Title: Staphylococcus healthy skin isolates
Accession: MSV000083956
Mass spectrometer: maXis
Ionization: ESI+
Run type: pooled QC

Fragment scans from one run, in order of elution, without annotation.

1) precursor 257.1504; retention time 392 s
- Large [over 33%]: 257.149
- Medium [8 to 33%]: 95.063; 145.120
- Small [up to 8%]: 103.076; 202.191; 215.951

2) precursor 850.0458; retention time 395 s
- Large [over 33%]: 808.007; 809.012
- Medium [8 to 33%]: 236.965; 263.168; 268.977; 299.931; 302.821; 317.939; 319.900; 359.942; 362.274; 366.977; 390.982; 411.949; 420.941; 431.878; 433.943; 444.884; 452.946; 515.977; 544.981; 563.960; 583.772; 637.003; 648.527; 655.992; 675.966; 696.012; 761.985; 818.050; 850.056
- Small [up to 8%]: 756.511

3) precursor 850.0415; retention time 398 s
- Large [over 33%]: 807.956; 808.005; 809.002
- Medium [8 to 33%]: 175.039; 225.929; 256.791; 327.987; 332.271; 332.740; 352.746; 389.985; 391.936; 414.101; 440.003; 483.920; 512.937; 544.926; 545.162; 552.693; 623.008; 627.984; 656.985; 675.966; 776.856; 802.900; 807.909; 808.139; 811.021; 819.549; 847.921
- Small [up to 8%]: 233.082; 237.942; 332.412; 580.750; 679.395; 807.784

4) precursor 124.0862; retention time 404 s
- Large [over 33%]: 124.086
- Medium [8 to 33%]: 105.956; 113.962

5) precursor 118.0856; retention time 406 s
- Large [over 33%]: 118.083

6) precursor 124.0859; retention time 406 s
- Large [over 33%]: 124.084
- Medium [8 to 33%]: 83.031; 90.948; 115.960

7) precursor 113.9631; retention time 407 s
- Large [over 33%]: 113.948; 114.087

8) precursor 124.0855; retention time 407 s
- Large [over 33%]: 124.087
- Small [up to 8%]: 117.957

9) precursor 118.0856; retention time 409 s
- Large [over 33%]: 118.086
- Medium [8 to 33%]: 102.702

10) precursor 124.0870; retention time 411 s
- Large [over 33%]: 124.087
- Medium [8 to 33%]: 97.078

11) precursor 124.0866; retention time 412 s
- Large [over 33%]: 124.086
- Medium [8 to 33%]: 107.041

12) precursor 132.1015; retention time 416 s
- Large [over 33%]: 86.096; 121.965; 132.100
- Small [up to 8%]: 87.108

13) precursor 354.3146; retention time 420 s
- Large [over 33%]: 99.060; 113.077; 147.084; 313.296; 331.294
- Medium [8 to 33%]: 97.066; 97.083; 121.046; 123.081; 132.090; 167.062; 173.142; 210.014; 211.143; 236.094; 260.135; 303.147; 303.253; 311.001; 313.178; 314.288; 316.305; 331.248; 331.347; 331.740; 332.289; 332.316; 334.103; 334.181; 349.059; 349.315

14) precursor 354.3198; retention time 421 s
- Large [over 33%]: 117.072; 313.292; 331.305; 354.322
- Medium [8 to 33%]: 95.017; 119.076; 191.183; 213.098; 219.109; 271.036; 295.292; 314.313; 315.288; 332.254; 332.315; 333.305; 349.310; 350.321
- Small [up to 8%]: 298.219

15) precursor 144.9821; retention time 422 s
- Large [over 33%]: 121.966; 144.981
- Small [up to 8%]: 122.967; 131.962

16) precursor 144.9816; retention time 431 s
- Large [over 33%]: 121.965; 144.984

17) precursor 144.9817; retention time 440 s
- Large [over 33%]: 121.964; 144.981
- Medium [8 to 33%]: 131.962
- Small [up to 8%]: 103.936; 103.953; 123.960; 131.947

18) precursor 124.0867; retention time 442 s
- Large [over 33%]: 124.086
- Medium [8 to 33%]: 123.963
- Small [up to 8%]: 123.092; 124.032

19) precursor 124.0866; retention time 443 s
- Large [over 33%]: 124.087
- Small [up to 8%]: 79.791; 115.965

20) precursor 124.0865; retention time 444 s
- Large [over 33%]: 124.086
- Medium [8 to 33%]: 104.012

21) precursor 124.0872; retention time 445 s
- Large [over 33%]: 124.086
- Medium [8 to 33%]: 115.964

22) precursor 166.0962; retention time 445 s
- Large [over 33%]: 166.099
- Medium [8 to 33%]: 120.075; 124.098

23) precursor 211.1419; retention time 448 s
- Large [over 33%]: 211.142
- Medium [8 to 33%]: 207.992

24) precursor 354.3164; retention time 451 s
- Large [over 33%]: 331.299; 354.320
- Medium [8 to 33%]: 90.009; 111.119; 165.092; 217.202; 267.240; 286.258; 313.285; 332.316
- Small [up to 8%]: 99.059; 105.056; 113.075; 121.054; 142.903; 142.950; 143.082; 149.082; 203.190; 222.026; 262.189; 293.136; 294.936; 295.173; 295.279; 312.089; 331.229; 331.722; 332.273; 333.305; 349.317; 350.007; 352.137

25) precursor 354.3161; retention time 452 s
- Large [over 33%]: 331.299; 354.321
- Medium [8 to 33%]: 95.005; 98.032; 111.065; 117.059; 123.114; 131.064; 147.083; 155.175; 197.130; 229.197; 230.117; 230.138; 239.195; 245.839; 313.269; 313.286; 331.182; 332.017; 332.273; 332.312; 349.083; 350.308
- Small [up to 8%]: 237.994; 243.129; 261.222; 275.249; 313.206; 314.293; 338.338; 352.191

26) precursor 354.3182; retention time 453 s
- Large [over 33%]: 313.294; 331.295; 354.319
- Medium [8 to 33%]: 83.084; 95.010; 132.084; 165.111; 177.054; 219.178; 287.254; 295.287; 315.297; 332.205; 332.299; 333.286; 333.318; 349.315; 352.338
- Small [up to 8%]: 90.976; 111.110; 218.037; 230.133; 293.254; 310.316; 314.298

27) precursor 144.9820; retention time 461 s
- Large [over 33%]: 121.965; 144.979
- Medium [8 to 33%]: 103.946; 121.938
- Small [up to 8%]: 122.971; 131.962

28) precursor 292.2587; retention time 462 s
- Large [over 33%]: 292.256
- Small [up to 8%]: 221.177; 222.798

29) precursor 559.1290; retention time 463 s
- Large [over 33%]: 559.131
- Medium [8 to 33%]: 372.100
- Small [up to 8%]: 87.915; 100.102; 203.134; 207.032; 208.002; 210.025; 223.064; 226.208; 254.825; 258.824; 266.996; 268.006; 283.031; 285.015; 287.002; 292.248; 293.175; 299.036; 300.064; 301.053; 302.248; 356.075; 357.064; 358.055; 371.110; 373.091; 374.097; 375.105; 400.156; 400.812; 501.012

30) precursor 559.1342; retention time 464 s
- Large [over 33%]: 559.126
- Medium [8 to 33%]: 211.092; 224.074; 285.007; 286.000; 286.136; 292.221; 301.036; 302.042; 424.754; 448.124; 538.947; 557.335
- Small [up to 8%]: 286.113; 386.698

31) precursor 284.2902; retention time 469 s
- Large [over 33%]: 284.294
- Medium [8 to 33%]: 82.952; 84.089; 138.105; 164.933; 165.924; 181.150; 209.065; 212.159; 243.128
- Small [up to 8%]: 159.892

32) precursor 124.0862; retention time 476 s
- Large [over 33%]: 124.086
- Small [up to 8%]: 83.060

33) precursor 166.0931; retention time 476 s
- Large [over 33%]: 107.956; 120.037; 121.086; 125.072; 125.086; 137.097

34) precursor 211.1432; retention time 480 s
- Large [over 33%]: 155.151

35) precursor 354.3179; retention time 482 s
- Large [over 33%]: 331.299; 354.318
- Medium [8 to 33%]: 77.007; 113.030; 131.087; 313.290; 315.283; 331.245; 332.304; 349.275; 349.316
- Small [up to 8%]: 95.087; 97.054; 99.058; 128.897; 129.076; 203.176; 249.252; 260.802; 271.167; 275.246; 295.218; 295.261; 307.255; 313.198; 314.298; 329.332; 331.406; 332.270; 332.722; 333.321; 350.312; 351.310; 352.192

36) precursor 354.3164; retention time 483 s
- Large [over 33%]: 331.308; 354.315
- Medium [8 to 33%]: 95.016; 99.064; 111.066; 117.071; 127.091; 147.059; 147.082; 239.222; 313.295; 331.244; 331.276; 332.310; 349.311
- Small [up to 8%]: 212.014; 275.225; 276.167; 293.244; 330.201; 330.247; 330.712; 333.280; 335.701; 350.317

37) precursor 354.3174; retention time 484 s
- Large [over 33%]: 331.296; 354.315
- Medium [8 to 33%]: 113.080; 163.110; 239.218; 313.281; 315.293; 332.310; 349.289; 349.321; 352.158
- Small [up to 8%]: 82.943; 95.013; 99.063; 121.066; 125.128; 127.075; 131.091; 147.087; 156.031; 181.117; 191.144; 209.146; 210.110; 230.134; 242.191; 251.270; 279.239; 287.807; 289.247; 302.249; 314.292; 315.044; 327.073; 331.216; 333.295

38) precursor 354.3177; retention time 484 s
- Large [over 33%]: 331.301; 332.310; 354.317
- Medium [8 to 33%]: 77.005; 102.025; 131.082; 165.163; 211.144; 313.285; 349.307; 352.238
- Small [up to 8%]: 80.945; 97.078; 103.042; 107.059; 113.020; 113.079; 139.077; 147.085; 148.810; 164.926; 167.124; 169.140; 196.863; 201.150; 245.231; 249.264; 251.279; 258.233; 265.242; 285.263; 292.155; 295.289; 297.176; 314.300; 333.194

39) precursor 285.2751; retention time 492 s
- Large [over 33%]: 285.274
- Medium [8 to 33%]: 111.076; 115.076; 117.091; 159.138; 173.163; 261.229; 266.262; 281.908

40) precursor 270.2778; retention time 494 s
- Large [over 33%]: 270.281
- Small [up to 8%]: 255.179
